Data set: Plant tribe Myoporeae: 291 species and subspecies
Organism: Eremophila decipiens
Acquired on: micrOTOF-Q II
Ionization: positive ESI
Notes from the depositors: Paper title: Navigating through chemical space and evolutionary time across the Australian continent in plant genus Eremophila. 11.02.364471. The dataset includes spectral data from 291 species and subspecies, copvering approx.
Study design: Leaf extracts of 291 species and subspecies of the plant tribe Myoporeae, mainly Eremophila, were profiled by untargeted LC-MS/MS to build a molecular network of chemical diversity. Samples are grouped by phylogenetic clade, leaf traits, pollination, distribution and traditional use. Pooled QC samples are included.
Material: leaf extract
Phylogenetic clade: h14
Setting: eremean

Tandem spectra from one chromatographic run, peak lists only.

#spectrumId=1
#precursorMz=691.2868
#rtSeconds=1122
	413.200  100
END

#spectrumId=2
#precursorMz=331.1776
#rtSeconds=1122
	314.183  9
	313.183  38
	311.160  5
	267.185  5
	258.111  8
	257.116  20
	256.146  5
	255.099  11
	249.112  7
	247.094  18
	245.123  8
	243.106  10
	235.097  9
	233.084  5
	231.137  19
	230.087  9
	229.088  50
	221.080  32
	219.066  10
	217.087  14
	215.074  16
	208.065  7
	207.065  59
	204.068  5
	203.069  58
	201.056  25
	190.064  10
	189.055  100
	171.084  6
	163.035  9
	132.053  5
	123.113  5
	111.120  6
	109.100  11
	97.101  6
	69.071  28
END

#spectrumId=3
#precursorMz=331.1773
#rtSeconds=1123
	314.245  5
	314.186  7
	313.181  50
	257.117  15
	249.126  6
	247.099  21
	245.120  9
	243.103  9
	235.097  6
	233.078  6
	231.137  15
	230.089  17
	229.085  45
	221.080  32
	219.067  9
	217.093  9
	215.072  21
	208.098  5
	208.066  11
	207.065  51
	204.077  8
	203.073  55
	202.067  6
	201.056  27
	190.057  14
	189.055  100
	187.036  5
	181.051  4
	163.039  13
	161.069  5
	151.056  5
	109.100  8
	97.099  8
	83.084  8
	70.072  6
	69.070  36
END

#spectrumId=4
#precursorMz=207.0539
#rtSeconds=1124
	190.060  9
	189.055  100
	162.060  6
	161.059  46
	146.033  5
	143.048  14
	133.066  48
	115.055  18
	106.072  6
	105.070  39
	103.056  6
	93.075  5
	91.054  12
	79.055  15
	77.043  7
END

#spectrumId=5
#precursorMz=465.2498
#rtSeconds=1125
	359.184  6
	331.080  6
	298.187  7
	297.182  14
	255.173  6
	243.138  13
	241.157  5
	231.111  5
	229.122  6
	227.141  5
	215.109  5
	205.094  5
	204.075  10
	203.071  100
	191.072  6
	185.061  16
	172.080  4
	171.079  13
	159.080  33
	133.064  6
	106.069  6
	105.070  46
	71.089  5
END

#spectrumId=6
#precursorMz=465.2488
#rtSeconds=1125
	359.188  8
	331.082  7
	315.202  7
	298.187  4
	297.186  16
	255.169  9
	243.139  17
	229.118  10
	217.083  5
	215.102  8
	207.096  5
	204.074  18
	203.069  100
	191.071  5
	185.059  18
	171.078  10
	159.081  28
	133.064  13
	106.074  5
	105.070  51
	97.100  6
	69.074  5
END

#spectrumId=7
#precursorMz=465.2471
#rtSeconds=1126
	359.180  5
	331.086  10
	315.197  10
	298.190  6
	297.184  17
	269.192  5
	259.134  7
	255.173  8
	243.137  23
	241.159  10
	229.125  8
	227.141  6
	219.133  5
	215.105  15
	204.072  9
	203.071  100
	201.090  5
	191.071  5
	186.066  4
	185.093  10
	185.060  39
	171.078  8
	160.083  6
	159.081  43
	133.065  12
	105.070  53
	69.070  5
END

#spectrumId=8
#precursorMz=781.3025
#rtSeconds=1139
	764.331  29
	763.415  24
	763.322  100
	650.245  30
	631.264  22
	614.231  25
	613.252  59
	184.072  54
END

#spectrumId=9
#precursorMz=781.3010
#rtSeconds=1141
	764.400  32
	764.312  97
	763.323  100
	649.273  44
	632.246  22
	631.259  62
	613.284  37
	613.224  28
END

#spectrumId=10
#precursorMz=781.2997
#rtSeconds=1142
	764.316  42
	763.324  100
	680.359  21
	649.247  65
	631.262  49
	613.336  25
	613.232  25
	501.105  20
	184.093  20
END

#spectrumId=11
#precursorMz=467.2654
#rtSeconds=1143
	318.213  5
	317.211  17
	300.204  6
	299.200  19
	257.192  7
	243.176  8
	229.162  9
	220.111  5
	219.101  15
	215.140  4
	206.090  11
	205.087  100
	191.071  15
	161.098  5
	133.065  7
	105.070  35
END

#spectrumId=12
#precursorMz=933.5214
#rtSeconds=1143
	468.284  15
	467.281  46
	451.299  5
	450.275  26
	449.269  100
	317.208  7
END

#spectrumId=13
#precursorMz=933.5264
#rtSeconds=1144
	468.282  16
	467.281  52
	450.274  29
	449.269  100
	317.215  6
END

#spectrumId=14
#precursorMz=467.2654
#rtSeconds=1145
	317.213  16
	300.208  4
	299.202  20
	257.192  6
	243.173  7
	229.158  8
	219.103  8
	206.091  10
	205.087  100
	191.071  12
	161.096  6
	133.065  7
	105.070  30
END

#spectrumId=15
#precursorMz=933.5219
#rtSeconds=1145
	468.283  21
	467.280  66
	451.274  5
	450.272  28
	449.268  100
	317.217  4
	299.202  6
END

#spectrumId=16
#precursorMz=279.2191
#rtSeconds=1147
	173.133  5
	161.126  6
	147.119  4
	137.134  8
	135.110  4
	124.119  4
	123.118  10
	121.112  5
	119.086  4
	110.106  8
	109.102  58
	107.085  11
	105.078  4
	97.066  7
	96.086  6
	95.086  70
	93.070  6
	91.055  5
	83.085  5
	82.073  5
	81.070  100
	79.054  17
	69.070  12
	67.054  79
END

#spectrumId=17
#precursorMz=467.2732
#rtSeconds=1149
	318.210  5
	317.212  16
	299.201  17
	257.192  7
	243.172  8
	229.158  7
	219.101  9
	206.090  11
	205.087  100
	191.071  10
	161.098  4
	133.064  8
	105.070  25
END

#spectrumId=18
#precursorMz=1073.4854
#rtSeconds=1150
	610.331  4
	609.363  5
	609.266  10
	608.254  41
	607.260  100
END

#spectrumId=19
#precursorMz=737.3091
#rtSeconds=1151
	637.687  48
	615.915  49
	605.264  77
	587.255  100
	475.135  52
	304.116  46
	223.147  48
	211.149  49
END

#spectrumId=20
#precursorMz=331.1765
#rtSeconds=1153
	314.194  9
	313.188  21
	271.138  7
	258.127  7
	257.159  8
	257.113  14
	247.092  22
	245.118  6
	243.099  11
	233.079  10
	231.102  13
	230.130  9
	230.088  19
	229.084  38
	222.089  7
	221.082  26
	219.063  6
	217.090  8
	215.072  17
	207.066  45
	204.072  11
	203.073  51
	202.046  6
	201.059  28
	191.071  6
	190.057  13
	189.053  100
	187.076  6
	187.039  6
	181.053  10
	163.039  14
	111.113  6
	109.096  8
	97.099  7
	83.084  21
	69.070  25
END

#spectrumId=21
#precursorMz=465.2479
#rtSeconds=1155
	317.206  5
	315.198  4
	299.198  10
	219.103  7
	205.086  32
	191.073  7
	132.054  4
	131.049  100
	105.069  8
	103.056  6
END

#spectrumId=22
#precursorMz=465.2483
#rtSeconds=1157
	205.086  12
	132.052  11
	131.049  100
	103.055  6
END

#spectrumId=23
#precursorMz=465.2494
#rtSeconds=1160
	205.086  12
	132.053  10
	131.050  100
	103.054  7
END

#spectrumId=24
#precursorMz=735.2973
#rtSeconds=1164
	619.381  41
	605.269  54
	587.314  40
	271.132  42
	131.050  100
END

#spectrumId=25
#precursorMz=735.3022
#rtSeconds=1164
	735.313  100
	606.262  8
	587.310  6
	587.252  6
	475.136  5
	131.045  9
END

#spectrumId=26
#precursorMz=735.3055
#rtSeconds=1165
	735.309  100
	605.261  10
	587.408  5
	587.267  16
	131.051  10
END

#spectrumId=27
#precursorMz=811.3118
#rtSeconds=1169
	794.307  93
	793.437  52
	793.319  100
	714.463  51
END

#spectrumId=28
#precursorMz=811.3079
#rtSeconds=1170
	794.305  71
	793.327  100
	679.265  40
	643.254  36
	560.810  46
	492.137  37
	459.240  43
	145.106  43
END

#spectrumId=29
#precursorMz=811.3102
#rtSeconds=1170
	794.340  40
	793.315  100
	679.287  56
	662.253  36
	661.259  53
	597.926  36
	347.239  29
	312.161  28
	208.090  28
END

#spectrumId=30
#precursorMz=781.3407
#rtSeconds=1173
	649.281  100
	631.354  94
	631.280  100
END

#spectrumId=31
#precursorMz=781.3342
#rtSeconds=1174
	649.295  100
END

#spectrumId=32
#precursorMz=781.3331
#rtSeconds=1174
	687.349  34
	649.304  68
	632.287  48
	631.275  100
	578.587  35
	520.185  59
	519.143  39
END

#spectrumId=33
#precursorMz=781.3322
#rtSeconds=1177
	754.200  50
	649.308  100
	631.300  63
END

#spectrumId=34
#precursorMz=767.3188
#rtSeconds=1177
	635.286  100
	618.241  84
	617.348  58
	617.273  68
	313.328  48
END

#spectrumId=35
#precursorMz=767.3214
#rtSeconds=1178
	754.796  65
	636.283  92
	635.277  91
	619.261  63
	618.376  62
	617.431  65
	617.348  82
	617.284  81
	505.150  100
END

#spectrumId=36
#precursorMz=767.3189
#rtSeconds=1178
	635.289  100
	617.270  88
	505.156  95
END

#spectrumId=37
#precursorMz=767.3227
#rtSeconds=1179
	750.472  54
	636.307  54
	635.381  48
	635.284  100
	617.265  55
	376.271  43
END

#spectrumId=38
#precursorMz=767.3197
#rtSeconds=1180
	636.279  59
	635.289  59
	617.260  100
	506.156  38
	505.135  53
END

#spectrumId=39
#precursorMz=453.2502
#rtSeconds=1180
	321.213  5
	304.193  5
	303.195  30
	285.183  4
	207.094  5
	194.089  22
	193.088  100
	191.066  8
	175.076  7
	133.063  12
	131.047  8
	111.117  11
	105.069  9
	69.070  25
END

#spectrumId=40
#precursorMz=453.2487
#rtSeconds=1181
	304.196  7
	303.195  27
	285.192  4
	194.086  10
	193.086  100
	133.065  6
	111.117  10
	105.068  8
	69.069  15
END
